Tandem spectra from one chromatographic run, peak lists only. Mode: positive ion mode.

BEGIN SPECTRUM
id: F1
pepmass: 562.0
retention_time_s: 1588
M/Z|RA (%)
179.0|8.2
219.3|8.7
227.2|6.8
255.2|7.8
263.1|6.6
277.2|6.5
281.3|14.9
293.3|6.9
345.6|6.7
351.8|8.0
380.7|15.4
393.3|8.8
396.2|7.0
425.1|14.8
426.2|8.8
427.5|6.5
457.5|10.0
461.5|7.4
473.6|15.9
486.9|6.9
489.7|7.9
493.1|53.6
494.1|16.0
501.5|23.3
503.5|19.8
515.3|6.6
522.0|23.4
528.3|18.4
529.5|100.0
530.6|7.3
531.4|8.5
539.4|8.0
543.5|39.5
545.2|12.6
546.5|24.7
547.2|18.2
END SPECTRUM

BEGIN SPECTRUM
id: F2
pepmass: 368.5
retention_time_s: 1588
M/Z|RA (%)
157.1|1.4
161.0|1.3
163.5|1.3
173.0|1.6
187.4|1.5
198.2|1.5
199.3|2.0
223.2|1.1
225.2|4.3
228.2|1.2
258.1|1.8
278.9|2.8
280.3|2.3
283.2|2.0
300.3|2.7
301.2|4.0
308.4|3.9
309.3|2.6
310.3|1.9
311.5|1.3
312.5|4.1
323.3|2.2
324.2|4.4
327.4|5.0
336.3|18.2
337.2|36.0
337.9|1.3
338.6|1.9
345.3|2.0
350.2|7.2
351.3|2.7
353.3|1.5
368.4|100.0
END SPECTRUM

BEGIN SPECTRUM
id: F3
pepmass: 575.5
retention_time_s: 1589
M/Z|RA (%)
239.1|5.6
284.4|3.1
339.5|3.1
372.0|3.8
411.4|5.2
439.2|20.8
455.3|100.0
456.4|30.7
471.3|5.5
495.4|24.4
496.6|7.4
507.1|84.8
517.3|5.8
522.4|3.6
543.1|4.4
543.7|4.5
556.8|4.7
557.5|3.5
565.9|3.2
575.4|47.0
END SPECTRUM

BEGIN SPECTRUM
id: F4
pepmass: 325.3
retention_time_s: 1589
M/Z|RA (%)
110.7|8.0
152.9|5.8
186.3|20.1
197.2|5.2
201.9|4.6
209.0|14.6
221.1|5.0
223.0|14.6
225.1|6.4
229.3|6.4
243.2|5.5
244.5|5.7
247.3|5.7
250.5|19.3
251.3|10.9
253.4|16.0
255.2|6.4
257.1|10.2
263.1|4.5
265.2|24.0
266.1|9.8
267.2|8.7
269.0|7.5
279.1|43.4
281.2|18.3
283.3|4.8
284.3|14.9
289.2|7.6
293.1|100.0
294.2|21.7
296.2|5.8
298.5|4.6
307.2|50.3
308.2|9.9
310.6|7.0
325.5|10.7
END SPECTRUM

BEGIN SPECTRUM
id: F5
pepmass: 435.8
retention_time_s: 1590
M/Z|RA (%)
187.1|4.6
197.1|5.6
213.0|5.6
225.2|4.7
229.2|7.3
267.3|8.6
269.2|6.6
299.2|7.0
309.5|7.3
311.3|6.2
321.3|8.2
323.0|5.3
325.5|8.3
333.3|7.7
335.4|5.7
351.4|5.9
353.3|7.9
361.4|11.7
363.1|14.5
365.2|7.9
366.5|5.0
367.5|6.2
373.4|11.2
375.3|15.4
377.3|16.6
378.4|5.1
379.4|11.6
389.3|16.8
393.4|5.4
399.4|20.2
403.3|26.6
404.1|9.7
407.4|17.9
413.3|8.0
417.4|100.0
418.4|12.2
END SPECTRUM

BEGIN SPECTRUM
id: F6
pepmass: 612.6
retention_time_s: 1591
M/Z|RA (%)
229.2|15.6
233.0|25.9
250.6|13.9
272.8|15.9
283.3|40.3
309.0|11.5
311.3|69.9
317.2|11.5
331.3|13.3
335.3|22.4
357.1|13.2
413.2|13.4
416.5|11.3
455.4|24.6
462.7|21.1
471.8|18.3
473.6|51.1
480.3|21.4
503.6|21.0
507.3|15.4
508.1|15.2
527.8|12.8
552.8|22.1
555.5|17.8
574.8|43.8
577.8|62.3
580.5|77.2
581.4|100.0
583.5|38.6
593.5|27.2
595.5|53.9
597.6|10.9
602.1|52.1
602.9|18.0
603.5|19.7
613.0|47.5
END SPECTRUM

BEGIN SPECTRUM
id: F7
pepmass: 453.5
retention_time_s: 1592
M/Z|RA (%)
313.3|3.4
337.2|3.4
365.3|6.2
379.4|4.3
381.3|7.8
383.5|8.4
385.3|4.3
389.5|6.8
391.4|3.0
399.4|3.4
407.5|9.2
410.4|7.2
417.5|25.3
421.4|11.2
425.4|3.5
431.5|18.5
435.4|100.0
END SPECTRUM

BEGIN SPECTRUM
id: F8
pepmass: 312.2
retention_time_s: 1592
M/Z|RA (%)
94.9|13.5
123.2|14.6
143.0|9.4
156.2|7.9
161.9|8.8
167.1|13.0
169.3|8.9
176.1|35.6
199.2|9.9
201.2|19.8
207.2|12.9
208.1|14.8
223.2|55.5
224.2|28.4
227.0|18.5
229.2|11.9
237.4|13.9
241.1|10.2
242.2|14.0
244.1|29.7
247.0|8.6
253.1|16.8
254.3|7.9
256.4|14.0
261.6|8.3
266.0|12.4
275.1|15.9
279.2|78.5
280.2|63.1
281.4|10.3
283.1|20.0
293.1|100.0
294.2|54.9
295.1|8.9
298.1|14.4
312.5|30.6
END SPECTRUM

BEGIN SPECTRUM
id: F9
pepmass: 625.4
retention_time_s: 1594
M/Z|RA (%)
217.2|3.9
281.6|7.1
377.4|3.6
390.1|7.7
426.4|5.5
450.2|3.9
475.4|100.0
476.4|5.2
488.8|8.1
493.5|27.1
494.6|5.8
497.2|5.7
527.5|87.6
528.6|8.4
535.6|16.4
539.6|11.7
549.4|3.6
553.9|5.7
555.7|6.6
556.8|6.8
581.7|4.4
593.3|21.9
594.6|3.1
595.5|5.8
607.5|9.8
608.6|7.3
610.7|4.5
625.6|12.2
END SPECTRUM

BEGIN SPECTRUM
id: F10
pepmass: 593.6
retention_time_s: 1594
M/Z|RA (%)
309.4|100.0
310.4|39.1
327.3|22.0
575.6|4.4
END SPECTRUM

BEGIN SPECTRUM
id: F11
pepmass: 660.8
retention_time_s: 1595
M/Z|RA (%)
231.1|16.9
308.5|30.9
336.1|45.5
375.6|27.1
415.7|17.7
424.3|30.6
445.7|16.0
465.3|11.2
467.5|18.4
496.4|12.6
505.3|16.7
507.0|11.3
523.1|14.6
524.0|14.6
549.6|12.4
552.3|13.3
573.6|35.5
576.1|15.3
576.8|15.0
585.1|22.4
592.0|24.4
593.6|16.6
601.5|20.1
602.6|22.9
613.8|20.5
625.5|89.1
627.7|19.1
628.7|14.2
629.7|22.2
631.2|16.2
634.9|25.8
641.6|12.1
642.8|100.0
643.6|30.4
646.5|39.2
660.5|18.6
END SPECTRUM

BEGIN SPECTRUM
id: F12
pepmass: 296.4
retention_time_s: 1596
M/Z|RA (%)
84.9|6.0
92.9|9.8
95.0|83.1
96.2|6.2
97.0|14.6
109.0|83.4
109.9|8.0
111.0|5.4
111.9|6.1
123.0|44.3
125.2|7.7
136.9|16.6
138.1|10.0
151.0|10.2
165.1|15.0
177.1|5.1
179.0|6.8
186.2|5.3
221.3|11.7
221.9|4.2
225.9|6.7
227.1|10.9
228.0|9.5
235.2|6.3
236.0|6.2
238.0|4.2
239.2|33.4
250.0|7.4
260.3|5.5
264.2|27.8
265.1|34.1
267.1|4.1
268.2|8.0
278.2|38.5
279.1|7.5
296.4|100.0
END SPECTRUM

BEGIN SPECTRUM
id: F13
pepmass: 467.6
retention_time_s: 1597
M/Z|RA (%)
147.2|5.0
183.2|4.5
195.0|4.4
201.4|5.0
227.2|11.1
247.1|3.7
253.0|5.2
277.4|3.9
298.5|3.5
299.2|3.4
307.0|10.7
309.1|8.6
311.2|6.5
312.3|5.7
323.2|6.2
329.2|4.2
335.2|5.1
337.3|4.5
347.4|4.4
348.4|4.0
361.5|6.1
363.4|4.6
365.3|7.2
379.3|5.8
381.2|8.1
399.2|23.9
407.3|16.0
409.5|9.0
417.5|14.5
424.4|6.0
426.3|4.9
435.3|100.0
436.3|12.4
449.3|53.4
458.3|5.7
467.4|10.3
END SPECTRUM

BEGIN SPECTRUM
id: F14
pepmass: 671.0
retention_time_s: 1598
M/Z|RA (%)
265.1|14.3
283.3|9.8
284.3|12.9
285.4|11.3
312.5|11.3
329.2|13.0
357.5|27.3
417.5|9.9
436.4|14.4
446.2|17.6
453.4|12.5
470.3|11.8
494.6|11.0
521.7|14.6
529.5|10.7
534.1|12.7
535.2|15.1
572.3|17.2
587.0|10.1
595.3|17.1
602.4|25.3
603.3|21.6
610.8|14.6
611.6|15.7
613.5|25.8
627.2|13.1
635.1|14.0
637.9|17.2
639.1|36.9
639.9|29.2
640.5|11.1
652.7|11.4
653.7|22.4
661.6|45.4
663.4|12.2
670.7|100.0
END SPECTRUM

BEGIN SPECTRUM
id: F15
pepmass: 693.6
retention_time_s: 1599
M/Z|RA (%)
421.0|0.9
447.3|0.7
556.9|2.1
605.2|0.9
605.8|1.0
607.5|0.8
624.8|1.9
625.5|22.7
647.5|3.4
658.5|1.2
660.9|1.1
661.8|1.3
675.3|2.1
676.5|1.3
693.6|100.0
END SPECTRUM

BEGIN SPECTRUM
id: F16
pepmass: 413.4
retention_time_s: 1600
M/Z|RA (%)
155.1|3.6
171.0|15.1
185.1|4.9
189.0|12.1
242.3|3.3
267.1|4.2
273.0|7.5
283.1|4.1
301.2|100.0
302.2|5.8
325.2|5.0
329.3|29.5
339.6|4.5
345.2|12.5
355.2|3.7
369.4|6.1
377.3|3.5
380.3|14.0
381.3|71.2
382.3|5.6
394.4|3.7
395.3|8.7
END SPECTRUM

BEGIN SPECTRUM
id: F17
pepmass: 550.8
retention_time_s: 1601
M/Z|RA (%)
255.3|3.0
296.1|3.8
298.4|100.0
299.4|17.1
425.5|6.7
482.4|6.5
483.4|3.5
491.5|9.0
518.4|3.8
519.5|5.2
532.7|4.0
533.5|3.5
550.8|76.1
END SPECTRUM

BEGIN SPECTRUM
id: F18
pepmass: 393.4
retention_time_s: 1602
M/Z|RA (%)
126.0|3.2
164.9|3.2
169.0|4.2
191.4|3.3
199.3|2.3
209.3|2.4
221.3|3.0
222.2|4.7
236.2|1.9
237.0|3.3
249.3|2.4
257.0|5.6
279.3|3.5
285.5|2.0
289.3|8.1
290.3|33.8
291.3|4.6
293.0|4.6
305.3|11.0
309.2|2.0
315.3|2.7
319.2|2.5
321.2|2.2
325.3|12.7
333.3|9.4
335.4|40.2
336.3|3.3
347.3|6.8
349.2|3.5
350.1|4.0
360.6|11.9
361.3|42.7
362.2|3.5
375.3|23.5
376.5|7.5
393.3|100.0
END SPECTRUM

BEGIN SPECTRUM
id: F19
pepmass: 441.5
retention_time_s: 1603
M/Z|RA (%)
301.1|6.7
308.5|5.8
315.1|7.8
329.1|28.0
373.3|22.0
395.4|3.8
405.5|4.2
409.3|100.0
423.4|3.8
441.4|8.8
END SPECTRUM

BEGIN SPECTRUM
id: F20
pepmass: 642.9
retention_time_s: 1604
M/Z|RA (%)
221.1|13.6
227.2|17.7
250.3|23.8
283.3|16.3
318.1|37.7
325.6|14.3
335.4|51.4
363.1|11.1
365.3|12.2
371.2|15.4
380.2|22.5
383.2|24.3
397.5|16.1
406.9|36.6
420.5|10.9
439.0|32.3
441.3|14.3
473.5|12.3
492.4|16.3
497.6|15.7
507.2|100.0
510.3|22.5
526.4|13.4
555.7|14.7
571.4|37.3
573.6|43.1
574.3|48.6
575.2|63.1
585.7|19.8
607.3|28.5
610.5|30.4
611.7|12.4
613.8|12.7
624.4|14.7
625.5|29.2
626.4|11.1
END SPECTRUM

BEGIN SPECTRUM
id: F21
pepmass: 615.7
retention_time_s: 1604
M/Z|RA (%)
176.9|9.4
178.9|77.2
179.9|4.0
193.0|6.0
195.0|14.4
262.9|8.3
279.1|30.5
280.2|6.6
307.3|3.4
316.9|3.6
348.8|7.7
363.3|59.0
364.3|11.0
410.4|3.5
465.2|4.7
469.4|5.5
478.7|7.6
503.7|3.6
517.7|5.3
528.5|4.0
529.4|3.3
531.5|100.0
532.7|28.0
547.1|6.0
547.7|5.3
551.7|3.4
557.7|10.0
583.5|7.6
584.3|7.3
586.0|3.8
593.6|4.0
597.4|21.4
598.3|3.9
599.0|3.9
606.5|6.8
615.7|39.2
END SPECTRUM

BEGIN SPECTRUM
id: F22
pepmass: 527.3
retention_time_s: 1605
M/Z|RA (%)
219.0|9.4
221.6|9.6
247.2|9.6
280.3|5.1
303.2|5.4
327.1|17.8
337.4|11.4
347.3|8.9
355.4|10.2
365.2|40.7
381.3|7.3
383.4|14.5
387.4|7.6
389.2|5.8
407.0|13.9
409.4|6.5
421.5|8.4
429.6|20.6
438.0|6.7
451.3|6.2
452.3|15.9
453.5|8.4
455.3|15.2
458.8|9.6
459.5|9.6
465.3|17.0
467.4|25.6
481.4|23.4
494.5|15.1
495.4|45.2
496.1|7.0
508.3|9.4
509.4|100.0
510.4|33.2
518.4|21.4
527.3|12.9
END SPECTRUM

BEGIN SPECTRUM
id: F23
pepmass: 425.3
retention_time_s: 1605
M/Z|RA (%)
322.4|100.0
357.3|13.3
365.4|5.3
393.3|15.4
407.3|25.1
408.4|4.7
END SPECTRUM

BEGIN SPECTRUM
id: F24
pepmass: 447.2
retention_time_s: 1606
M/Z|RA (%)
242.9|4.1
279.3|4.2
283.4|4.0
285.5|3.3
288.8|5.5
311.0|9.8
321.5|4.9
331.2|3.1
333.3|4.2
343.1|3.9
344.3|100.0
347.4|5.3
363.4|29.0
378.9|45.8
387.3|5.6
389.4|95.7
403.5|4.2
411.4|5.5
414.5|17.1
415.4|16.8
429.3|15.0
430.3|6.4
431.1|4.9
END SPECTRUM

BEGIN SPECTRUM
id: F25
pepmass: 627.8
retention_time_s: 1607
M/Z|RA (%)
223.2|2.2
255.1|1.7
300.2|6.7
311.1|3.4
343.4|2.0
344.3|3.9
418.5|2.9
422.6|3.0
437.2|3.2
452.5|2.6
453.3|2.0
472.8|2.6
479.2|2.0
481.3|2.1
491.0|11.2
499.2|5.7
515.2|1.7
529.5|1.9
534.9|4.2
537.5|2.3
539.5|6.5
545.5|3.1
546.8|2.3
547.6|2.0
555.6|11.8
559.1|16.7
567.6|3.5
568.9|4.8
569.5|4.6
570.6|2.2
581.2|2.5
584.5|4.2
595.6|20.3
609.3|12.2
612.3|2.9
627.4|100.0
END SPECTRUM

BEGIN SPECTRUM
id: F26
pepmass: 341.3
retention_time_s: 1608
M/Z|RA (%)
123.1|11.0
154.9|5.4
159.0|5.2
161.0|4.7
171.1|10.3
175.2|6.1
183.1|6.6
193.1|6.3
195.1|4.7
197.1|14.8
205.1|17.9
209.0|34.2
211.1|7.8
214.9|4.9
243.3|8.3
248.2|4.9
249.2|11.1
253.1|15.0
267.2|12.5
273.1|54.6
279.3|12.0
283.3|5.6
284.2|8.5
295.3|7.4
296.3|33.2
297.3|4.8
298.1|7.6
305.4|7.8
308.4|30.7
309.3|100.0
313.4|7.0
322.3|28.4
323.4|37.9
324.2|6.2
325.0|26.0
341.4|65.0
END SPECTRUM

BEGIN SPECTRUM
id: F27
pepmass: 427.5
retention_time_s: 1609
M/Z|RA (%)
167.1|6.2
185.1|6.0
301.2|15.0
308.3|17.6
315.2|24.4
322.5|30.3
323.3|82.8
324.3|34.3
325.1|4.4
329.2|18.5
337.3|3.9
352.3|4.2
359.2|4.1
367.5|4.0
369.0|3.8
394.3|11.8
395.4|100.0
396.5|7.8
409.4|4.9
410.5|3.3
END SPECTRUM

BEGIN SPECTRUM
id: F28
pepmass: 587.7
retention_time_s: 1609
M/Z|RA (%)
211.1|49.7
216.9|18.0
255.2|20.4
271.8|27.2
317.5|14.9
325.9|43.1
347.3|20.0
371.0|14.6
383.1|41.3
398.2|22.0
399.5|13.7
403.5|22.8
421.5|51.9
433.3|15.3
441.1|23.5
451.2|16.0
453.5|18.0
455.3|22.8
461.4|19.3
467.7|26.5
497.7|22.3
519.3|85.6
523.4|69.7
524.4|18.0
525.8|26.1
529.5|34.7
539.4|18.4
541.4|73.7
543.4|16.6
555.6|81.8
557.1|19.8
560.6|29.3
569.4|54.8
570.1|18.6
578.5|59.3
587.6|100.0
END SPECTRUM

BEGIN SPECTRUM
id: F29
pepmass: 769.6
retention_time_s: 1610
M/Z|RA (%)
649.5|4.4
709.5|100.0
710.5|13.3
751.5|40.6
END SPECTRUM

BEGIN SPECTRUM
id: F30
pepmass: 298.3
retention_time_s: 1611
M/Z|RA (%)
109.2|3.3
125.2|3.3
135.2|3.1
137.1|6.7
151.9|6.1
156.1|15.0
158.1|100.0
160.0|3.6
162.2|5.5
177.9|8.6
183.1|17.6
184.6|5.3
186.2|77.8
188.0|8.3
193.2|3.7
201.2|3.5
210.1|4.4
224.6|4.0
225.3|5.3
226.2|10.2
227.2|8.8
230.3|6.5
240.3|3.8
241.2|3.4
253.0|4.8
255.2|3.0
265.2|8.2
266.1|15.9
268.3|3.9
270.2|4.1
271.1|3.4
279.4|12.2
280.2|28.5
281.0|6.1
282.2|5.7
298.3|63.0
END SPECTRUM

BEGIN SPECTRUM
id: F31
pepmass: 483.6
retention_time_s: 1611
M/Z|RA (%)
166.1|7.2
170.9|7.0
195.1|3.5
221.1|3.6
240.2|3.3
263.0|3.4
265.1|3.4
271.0|10.3
308.8|3.4
329.1|47.5
330.3|9.3
338.2|3.9
343.2|47.0
344.1|7.2
357.5|8.7
369.5|4.9
371.3|10.3
394.1|4.8
395.6|4.0
397.3|8.7
409.5|13.9
415.3|24.9
416.5|9.4
419.4|6.8
422.9|5.1
423.6|6.2
451.4|100.0
452.4|5.3
458.9|8.0
461.8|4.8
463.1|9.2
465.4|21.3
466.6|21.1
472.3|5.3
474.1|6.9
483.4|9.7
END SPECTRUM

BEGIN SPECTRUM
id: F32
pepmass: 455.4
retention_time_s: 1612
M/Z|RA (%)
167.0|18.2
171.0|6.5
182.9|4.9
208.9|7.6
216.1|6.0
258.1|5.0
268.9|5.8
271.6|5.6
278.4|6.2
287.4|5.3
301.2|5.3
308.3|7.3
309.5|4.9
315.2|53.3
329.2|95.8
340.3|7.9
343.5|7.8
353.5|6.9
355.4|6.1
367.3|6.5
380.5|12.0
381.5|9.6
384.1|17.4
387.2|76.1
395.4|21.8
405.4|6.9
408.6|5.8
410.1|9.8
412.6|6.3
418.5|12.9
419.5|10.9
422.3|39.0
423.4|74.7
436.4|100.0
437.4|50.6
447.1|10.3
END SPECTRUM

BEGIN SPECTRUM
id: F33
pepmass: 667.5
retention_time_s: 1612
M/Z|RA (%)
309.3|17.5
311.3|92.6
312.3|50.0
330.5|21.5
339.2|25.2
385.3|12.5
465.5|19.8
475.4|100.0
476.7|12.9
492.3|16.1
493.5|51.1
512.3|14.8
515.1|15.7
527.5|19.1
528.9|19.6
530.8|37.3
541.0|22.4
546.6|18.3
553.9|12.5
563.4|13.2
569.5|61.7
570.4|35.5
579.6|14.0
582.3|15.0
592.4|16.7
598.8|62.8
599.7|15.6
607.5|85.7
608.5|19.6
631.6|23.1
635.6|52.6
637.3|15.0
640.5|15.4
649.4|22.2
650.8|16.2
667.4|12.1
END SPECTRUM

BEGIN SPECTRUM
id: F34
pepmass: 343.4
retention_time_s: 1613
M/Z|RA (%)
186.2|3.5
195.1|3.1
207.0|3.7
211.2|3.2
216.6|8.3
240.3|100.0
255.3|6.2
259.2|3.6
274.9|3.7
276.0|4.5
282.3|21.8
311.3|14.7
313.3|3.7
325.3|16.6
326.3|8.8
328.1|3.7
END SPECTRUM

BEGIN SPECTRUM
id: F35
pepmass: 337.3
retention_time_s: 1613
M/Z|RA (%)
161.2|3.0
163.0|4.2
200.8|100.0
209.1|3.6
221.1|4.6
249.0|19.0
254.4|3.7
263.3|3.2
268.3|14.7
275.2|5.6
277.1|11.8
278.0|4.3
279.3|17.6
287.0|3.1
291.5|4.4
293.0|8.6
294.2|7.0
295.3|16.7
301.2|5.3
304.1|9.3
305.2|52.1
314.8|9.1
318.3|6.1
319.3|30.6
320.2|5.3
321.3|15.4
322.4|4.0
END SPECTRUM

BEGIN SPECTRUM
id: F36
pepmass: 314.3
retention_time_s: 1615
M/Z|RA (%)
119.0|4.0
128.9|4.0
145.0|4.7
159.4|3.1
168.8|3.3
182.0|3.6
186.1|5.4
187.3|9.4
201.1|25.3
202.0|3.4
215.4|8.0
228.0|4.1
240.0|7.7
245.9|6.0
258.1|3.3
259.2|7.3
263.1|6.8
268.3|100.0
269.3|29.3
270.1|21.4
282.0|36.9
295.5|18.0
296.3|14.0
297.2|6.3
299.4|9.9
END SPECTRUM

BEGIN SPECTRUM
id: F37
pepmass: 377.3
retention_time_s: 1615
M/Z|RA (%)
129.1|6.2
132.8|8.8
144.8|4.1
155.9|24.3
177.2|4.1
194.4|4.5
195.1|47.1
207.4|7.3
209.1|5.3
233.3|11.6
240.9|47.1
245.2|5.2
249.1|5.6
257.4|4.3
261.4|5.9
264.3|7.5
276.4|11.5
279.4|9.6
291.1|4.3
299.1|4.2
302.1|23.1
303.2|10.4
313.2|4.0
315.3|17.7
316.3|10.1
317.5|5.2
319.4|60.7
331.2|16.7
333.2|5.8
344.3|29.5
345.4|100.0
346.4|6.3
347.4|6.3
349.0|6.1
359.4|58.1
377.3|16.8
END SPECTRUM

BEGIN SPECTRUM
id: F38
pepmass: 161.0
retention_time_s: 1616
M/Z|RA (%)
128.9|18.0
133.0|100.0
161.0|14.1
END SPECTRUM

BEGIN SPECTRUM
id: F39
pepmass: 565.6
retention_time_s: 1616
M/Z|RA (%)
281.3|97.4
282.3|35.9
299.3|20.0
309.4|100.0
310.3|36.4
327.3|24.1
497.2|4.6
533.6|3.7
547.6|8.9
END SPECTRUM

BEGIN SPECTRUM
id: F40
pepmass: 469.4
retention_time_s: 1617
M/Z|RA (%)
170.9|10.4
230.1|7.3
303.3|4.2
329.2|100.0
381.4|3.8
394.5|3.8
400.8|5.0
409.3|3.0
436.7|11.7
437.4|23.4
451.3|37.5
452.4|6.5
460.4|6.5
END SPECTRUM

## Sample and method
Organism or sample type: Actaea racemosa
MS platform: LTQ XL
This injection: material: commercial supplement
Data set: Analysis of botanicals and botanical supplements by LC-MS/MS-based molecular networking: approaches for annotating plant metabolites and authentication
